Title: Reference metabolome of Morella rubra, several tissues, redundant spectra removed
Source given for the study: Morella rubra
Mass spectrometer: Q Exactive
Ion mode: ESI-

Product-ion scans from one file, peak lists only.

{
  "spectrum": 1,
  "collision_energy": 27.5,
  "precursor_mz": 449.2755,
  "data": [[449.276, 100], [431.263, 2], [316.023, 1], [288.226, 3], [287.223, 31], [272.089, 5], [269.212, 2], [254.077, 4], [210.088, 2], [177.037, 2], [149.043, 2], [143.045, 8], [128.034, 6], [125.023, 2], [113.023, 3], [101.023, 6], [99.055, 2], [99.008, 2], [89.023, 3], [85.028, 5], [83.013, 3], [75.007, 3], [74.023, 1], [73.028, 4], [71.013, 11], [59.012, 12]]
}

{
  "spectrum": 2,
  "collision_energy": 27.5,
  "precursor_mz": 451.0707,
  "data": [[451.069, 26], [137.023, 5], [96.959, 100], [79.956, 5]]
}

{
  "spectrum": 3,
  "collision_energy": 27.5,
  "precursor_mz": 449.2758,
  "data": [[449.276, 100], [431.265, 2], [316.022, 2], [288.226, 2], [287.223, 31], [272.089, 4], [269.212, 3], [254.078, 4], [210.088, 1], [179.046, 2], [177.037, 2], [149.042, 1], [143.045, 6], [128.034, 6], [125.023, 1], [113.023, 3], [101.023, 6], [99.007, 2], [89.023, 3], [87.008, 1], [85.028, 6], [83.013, 3], [75.007, 4], [74.023, 2], [73.028, 3], [71.013, 12], [59.013, 11]]
}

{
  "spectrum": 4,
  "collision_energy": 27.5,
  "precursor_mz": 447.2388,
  "data": [[447.238, 54], [301.202, 22], [283.192, 10], [265.181, 6], [221.190, 8], [163.039, 38], [161.024, 6], [146.032, 4], [145.029, 100], [119.049, 49], [117.033, 16]]
}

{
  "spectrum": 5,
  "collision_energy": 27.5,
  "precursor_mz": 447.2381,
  "data": [[447.238, 49], [301.202, 21], [283.191, 9], [265.180, 6], [221.191, 8], [211.133, 6], [163.039, 39], [146.032, 5], [145.029, 100], [119.049, 55], [117.033, 16], [59.013, 6]]
}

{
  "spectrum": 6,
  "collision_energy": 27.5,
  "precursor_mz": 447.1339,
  "data": [[447.134, 100], [431.102, 3], [211.133, 3], [179.011, 2], [158.924, 2], [149.000, 19], [96.968, 2], [78.958, 40]]
}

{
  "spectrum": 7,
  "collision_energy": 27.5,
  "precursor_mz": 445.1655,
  "data": [[445.165, 51], [183.066, 5], [168.074, 5], [167.070, 100], [152.047, 4], [99.080, 22], [57.033, 4]]
}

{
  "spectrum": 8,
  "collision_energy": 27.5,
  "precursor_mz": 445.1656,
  "data": [[445.165, 100], [401.176, 7], [297.113, 18], [193.050, 10], [168.074, 5], [167.070, 97], [149.060, 5], [99.080, 25], [79.018, 4], [57.033, 4]]
}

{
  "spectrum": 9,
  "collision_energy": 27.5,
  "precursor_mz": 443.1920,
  "data": [[443.192, 100], [119.034, 6], [113.023, 8], [101.023, 15], [99.007, 1], [95.013, 1], [89.023, 13], [87.007, 1], [85.028, 7], [83.013, 3], [73.028, 3], [72.992, 1], [71.013, 19], [59.012, 24], [58.005, 1], [57.033, 1], [55.018, 2]]
}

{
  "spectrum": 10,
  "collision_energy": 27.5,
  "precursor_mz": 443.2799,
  "data": [[443.280, 100], [249.113, 5], [247.098, 3], [236.104, 19], [235.097, 71], [221.080, 5], [217.086, 3], [180.042, 9], [151.039, 7], [125.060, 4]]
}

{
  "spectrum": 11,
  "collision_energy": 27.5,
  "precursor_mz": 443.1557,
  "data": [[272.092, 15], [191.056, 23], [169.013, 36], [161.024, 16], [149.044, 96], [143.045, 26], [131.034, 14], [125.023, 50], [101.023, 29], [99.008, 30], [89.023, 100], [71.012, 42], [67.918, 13], [59.013, 87]]
}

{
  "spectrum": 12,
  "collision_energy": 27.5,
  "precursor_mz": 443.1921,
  "data": [[443.192, 100], [312.153, 8], [311.150, 97], [161.045, 40], [159.029, 8], [149.044, 5], [143.034, 4], [131.034, 5], [125.023, 8], [113.023, 35], [101.023, 78], [99.008, 17], [97.028, 5], [95.013, 7], [89.023, 27], [87.007, 5], [85.028, 47], [83.013, 16], [73.028, 41], [72.992, 4], [71.012, 100], [59.012, 45], [57.033, 6], [55.018, 6]]
}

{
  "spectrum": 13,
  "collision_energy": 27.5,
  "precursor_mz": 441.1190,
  "data": [[323.187, 4], [297.112, 6], [268.107, 9], [267.103, 100], [239.107, 11], [137.060, 11]]
}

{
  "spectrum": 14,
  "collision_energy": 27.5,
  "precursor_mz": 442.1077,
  "data": [[442.109, 55], [400.097, 5], [388.066, 8], [387.065, 83], [382.086, 24], [362.117, 5], [342.063, 9], [341.060, 86], [307.109, 30], [263.118, 11], [262.106, 9], [261.103, 100], [237.034, 11], [234.092, 29], [196.006, 10], [191.082, 29], [183.055, 6], [178.050, 19], [160.039, 15], [144.044, 4], [134.060, 14], [121.028, 5], [120.044, 25], [116.049, 9], [113.035, 5], [80.964, 18], [79.956, 30], [59.012, 4]]
}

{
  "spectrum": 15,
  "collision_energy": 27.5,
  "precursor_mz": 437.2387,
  "data": [[437.239, 92], [306.200, 8], [305.197, 100], [161.044, 22], [159.029, 5], [125.023, 5], [113.023, 24], [101.023, 74], [99.008, 15], [96.959, 4], [95.013, 4], [89.023, 14], [87.007, 5], [85.028, 39], [83.012, 17], [73.028, 38], [71.012, 68], [59.012, 40], [57.033, 5], [55.018, 7]]
}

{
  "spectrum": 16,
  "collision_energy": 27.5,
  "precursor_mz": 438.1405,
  "data": [[96.959, 6], [61.987, 100]]
}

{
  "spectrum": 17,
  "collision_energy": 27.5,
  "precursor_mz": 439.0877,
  "data": [[96.968, 100], [96.959, 52], [78.958, 47]]
}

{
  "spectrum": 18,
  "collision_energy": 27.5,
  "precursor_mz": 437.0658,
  "data": [[437.063, 14], [419.055, 7], [403.060, 16], [387.066, 36], [339.098, 12], [323.104, 10], [307.109, 11], [295.110, 7], [237.034, 19], [222.023, 15], [190.050, 9], [178.050, 11], [174.055, 21], [157.076, 17], [152.034, 11], [146.060, 11], [144.045, 11], [142.065, 14], [136.039, 7], [134.060, 7], [132.044, 8], [130.065, 8], [125.023, 7], [120.044, 17], [116.050, 11], [93.033, 6], [80.964, 7], [79.956, 100]]
}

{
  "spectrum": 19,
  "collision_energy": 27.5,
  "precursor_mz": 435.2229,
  "data": [[435.224, 18], [191.055, 14], [179.055, 5], [149.045, 54], [131.034, 16], [119.034, 12], [113.023, 14], [101.023, 40], [99.008, 30], [89.023, 100], [85.028, 7], [73.028, 17], [71.012, 58], [59.012, 78]]
}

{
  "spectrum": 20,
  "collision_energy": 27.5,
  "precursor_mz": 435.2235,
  "data": [[435.219, 24], [303.181, 10], [289.033, 6], [288.027, 14], [273.078, 6], [214.152, 7], [213.149, 100], [195.138, 8], [183.138, 8], [178.998, 8], [161.045, 4], [151.039, 15], [151.003, 5], [113.023, 8], [109.028, 6], [101.023, 12], [85.028, 7], [83.013, 4], [73.028, 6], [71.013, 16], [59.012, 57]]
}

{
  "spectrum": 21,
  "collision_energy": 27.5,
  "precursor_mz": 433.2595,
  "data": [[433.259, 35], [287.223, 9], [163.039, 18], [146.032, 5], [145.029, 100], [119.049, 26], [117.033, 19]]
}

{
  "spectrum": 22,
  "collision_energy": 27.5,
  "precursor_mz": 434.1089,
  "data": [[61.987, 100], [59.012, 4]]
}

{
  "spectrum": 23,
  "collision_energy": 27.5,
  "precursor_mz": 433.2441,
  "data": [[301.035, 9], [300.027, 13], [271.025, 8], [255.030, 4], [89.023, 5], [59.012, 100]]
}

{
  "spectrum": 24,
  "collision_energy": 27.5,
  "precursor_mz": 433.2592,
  "data": [[433.259, 33], [287.223, 8], [163.039, 18], [146.032, 5], [145.029, 100], [119.049, 27], [117.033, 17]]
}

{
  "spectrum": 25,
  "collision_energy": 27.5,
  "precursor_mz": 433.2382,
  "data": [[433.238, 8], [180.074, 6], [179.070, 100], [167.070, 20], [135.080, 31]]
}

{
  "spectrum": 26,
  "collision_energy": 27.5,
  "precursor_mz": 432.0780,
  "data": [[253.087, 9], [247.061, 6], [195.066, 28], [143.049, 5], [61.987, 100], [59.013, 5]]
}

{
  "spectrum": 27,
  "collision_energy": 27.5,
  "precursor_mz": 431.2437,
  "data": [[431.244, 30], [285.207, 8], [163.039, 18], [146.032, 5], [145.029, 100], [119.049, 23], [117.033, 16]]
}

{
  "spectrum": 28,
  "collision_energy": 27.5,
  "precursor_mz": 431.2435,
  "data": [[431.244, 27], [285.207, 8], [163.039, 21], [146.032, 4], [145.029, 100], [119.049, 28], [117.033, 18], [59.013, 5]]
}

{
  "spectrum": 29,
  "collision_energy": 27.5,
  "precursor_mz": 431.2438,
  "data": [[431.244, 25], [285.207, 8], [163.039, 19], [146.032, 5], [145.029, 100], [119.049, 27], [117.034, 17]]
}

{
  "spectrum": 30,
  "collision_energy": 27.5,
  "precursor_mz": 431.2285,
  "data": [[431.223, 88], [414.221, 9], [413.218, 67], [287.223, 8], [251.165, 8], [151.039, 6], [125.023, 17], [113.023, 9], [101.023, 26], [99.007, 4], [89.023, 4], [85.028, 17], [83.013, 11], [73.028, 14], [71.013, 35], [59.013, 100], [57.033, 5], [55.018, 6]]
}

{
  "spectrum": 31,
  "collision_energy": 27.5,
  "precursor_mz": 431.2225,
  "data": [[431.223, 100], [298.116, 7], [297.113, 64], [253.123, 11], [193.050, 16], [171.044, 4], [167.070, 9], [149.060, 11], [145.029, 3], [123.080, 3], [79.018, 9], [59.013, 4], [57.033, 6]]
}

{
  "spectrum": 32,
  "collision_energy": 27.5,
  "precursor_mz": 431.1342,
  "data": [[270.085, 9], [269.082, 100], [225.091, 7], [165.018, 9], [121.028, 6], [79.018, 5]]
}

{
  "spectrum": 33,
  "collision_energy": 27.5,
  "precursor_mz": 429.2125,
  "data": [[179.055, 4], [119.034, 7], [113.023, 6], [101.023, 6], [89.023, 16], [71.013, 13], [59.012, 100]]
}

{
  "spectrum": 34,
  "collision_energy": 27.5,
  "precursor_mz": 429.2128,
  "data": [[284.033, 7], [255.029, 9], [227.035, 8], [207.139, 5], [125.023, 6], [119.034, 9], [101.023, 13], [89.023, 12], [71.013, 10], [59.013, 100]]
}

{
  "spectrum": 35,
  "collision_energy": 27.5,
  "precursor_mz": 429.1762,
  "data": [[429.175, 9], [268.126, 5], [267.124, 74], [249.112, 4], [224.137, 4], [223.133, 72], [207.102, 4], [189.091, 6], [187.112, 17], [161.133, 5], [161.096, 13], [113.023, 7], [107.049, 5], [101.023, 8], [89.023, 13], [87.007, 7], [83.013, 5], [71.012, 16], [59.012, 100]]
}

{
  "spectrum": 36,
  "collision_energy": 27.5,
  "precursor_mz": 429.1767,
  "data": [[429.176, 7], [268.127, 5], [267.124, 62], [249.113, 6], [224.136, 5], [223.133, 75], [207.102, 4], [205.123, 6], [189.091, 6], [187.112, 21], [161.133, 6], [161.096, 15], [125.023, 5], [119.034, 5], [113.023, 9], [107.049, 10], [101.023, 10], [97.065, 4], [89.023, 13], [87.007, 8], [85.028, 6], [71.012, 18], [59.012, 100]]
}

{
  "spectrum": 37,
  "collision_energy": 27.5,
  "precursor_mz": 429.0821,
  "data": [[414.075, 14], [339.050, 7], [337.072, 4], [311.056, 11], [309.149, 13], [295.061, 5], [294.126, 25], [294.051, 10], [293.045, 91], [283.061, 14], [281.046, 24], [279.103, 4], [266.053, 6], [265.050, 52], [255.066, 5], [237.056, 4], [221.060, 4], [193.065, 6], [171.044, 9], [163.003, 10], [135.029, 100], [96.959, 31], [89.023, 8], [79.956, 5], [75.007, 49], [72.992, 6], [59.012, 12]]
}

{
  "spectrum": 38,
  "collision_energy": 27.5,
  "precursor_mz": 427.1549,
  "data": [[427.156, 19], [384.168, 11], [383.165, 69], [339.175, 14], [291.103, 5], [277.087, 6], [248.064, 7], [247.061, 100], [204.074, 4], [203.071, 70], [188.047, 10], [175.076, 7], [161.060, 8], [159.081, 6], [133.028, 12], [99.008, 9], [79.018, 5], [55.018, 53]]
}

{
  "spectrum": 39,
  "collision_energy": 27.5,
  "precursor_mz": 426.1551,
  "data": [[383.169, 16], [382.166, 100], [339.178, 5], [338.176, 43], [297.133, 8], [296.129, 74], [283.133, 5], [282.125, 13], [281.118, 30], [267.102, 13], [252.139, 6], [237.128, 8], [223.112, 4], [208.097, 5], [192.065, 9], [190.050, 5], [170.061, 5], [167.070, 21], [100.039, 28], [99.080, 10], [98.955, 14], [96.959, 28]]
}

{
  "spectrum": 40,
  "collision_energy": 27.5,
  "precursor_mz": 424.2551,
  "data": [[167.093, 5], [98.955, 18], [96.967, 5], [96.959, 29], [61.987, 100], [61.017, 7], [60.016, 9], [59.012, 74]]
}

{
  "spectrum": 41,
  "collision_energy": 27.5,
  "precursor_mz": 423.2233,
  "data": [[423.223, 91], [292.185, 8], [291.181, 100], [161.045, 22], [159.029, 4], [125.023, 5], [113.023, 21], [101.023, 64], [99.008, 14], [96.959, 61], [89.023, 13], [87.007, 4], [85.028, 33], [83.012, 15], [73.028, 37], [71.012, 62], [59.012, 38], [57.033, 5], [55.018, 6]]
}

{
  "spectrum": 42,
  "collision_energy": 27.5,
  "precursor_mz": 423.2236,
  "data": [[423.223, 100], [292.185, 8], [291.181, 95], [161.045, 24], [159.029, 6], [131.034, 4], [125.023, 4], [113.023, 25], [101.023, 65], [99.007, 13], [95.012, 5], [89.023, 11], [85.028, 33], [83.012, 14], [73.028, 35], [71.013, 64], [59.012, 31], [55.018, 7]]
}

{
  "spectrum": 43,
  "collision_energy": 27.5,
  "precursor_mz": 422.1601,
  "data": [[404.149, 5], [317.011, 6], [307.081, 9], [306.076, 100], [296.023, 8], [288.067, 10], [272.088, 26], [255.030, 4], [254.077, 15], [210.088, 8], [208.991, 52], [179.045, 7], [160.006, 13], [151.003, 5], [143.045, 38], [128.034, 30], [125.023, 17], [99.055, 17], [86.023, 6], [74.024, 9], [59.012, 7], [58.028, 7]]
}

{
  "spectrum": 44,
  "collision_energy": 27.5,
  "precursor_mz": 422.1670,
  "data": [[61.987, 100], [59.013, 10]]
}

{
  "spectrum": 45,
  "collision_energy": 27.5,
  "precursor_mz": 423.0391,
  "data": [[423.038, 22], [405.028, 11], [335.022, 8], [317.012, 24], [297.008, 25], [285.041, 9], [283.025, 10], [273.022, 4], [259.024, 5], [231.010, 4], [209.994, 4], [208.991, 100], [207.012, 6], [183.012, 11], [180.995, 9], [178.998, 19], [176.010, 5], [175.004, 11], [155.016, 4], [153.018, 5], [153.001, 7], [151.003, 14], [149.023, 5], [125.023, 25], [70.971, 5], [57.033, 6]]
}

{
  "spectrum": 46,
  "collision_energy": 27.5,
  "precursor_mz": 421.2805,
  "data": [[287.223, 15], [59.012, 100]]
}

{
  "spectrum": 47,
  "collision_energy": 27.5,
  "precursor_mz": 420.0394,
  "data": [[420.039, 11], [334.010, 9], [333.007, 100], [300.027, 13], [299.019, 8], [271.025, 9], [180.995, 5], [179.988, 5], [178.997, 9], [153.001, 11], [151.003, 24], [107.013, 7]]
}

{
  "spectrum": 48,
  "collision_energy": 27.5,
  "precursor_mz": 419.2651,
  "data": [[285.207, 20], [59.012, 100]]
}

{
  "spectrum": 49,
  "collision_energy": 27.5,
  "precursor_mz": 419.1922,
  "data": [[197.118, 41], [179.107, 6], [153.128, 20], [59.012, 100]]
}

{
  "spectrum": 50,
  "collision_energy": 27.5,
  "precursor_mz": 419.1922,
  "data": [[197.118, 30], [179.107, 7], [153.127, 21], [89.023, 7], [71.012, 4], [59.012, 100]]
}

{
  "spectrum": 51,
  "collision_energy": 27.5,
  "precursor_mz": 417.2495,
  "data": [[417.249, 48], [255.066, 5], [179.055, 5], [161.045, 48], [159.029, 9], [143.034, 7], [119.034, 16], [113.023, 38], [101.023, 64], [99.008, 7], [95.013, 8], [89.023, 38], [87.007, 5], [85.028, 37], [83.012, 10], [73.028, 22], [72.992, 5], [71.013, 100], [59.012, 57], [57.033, 5], [55.018, 5]]
}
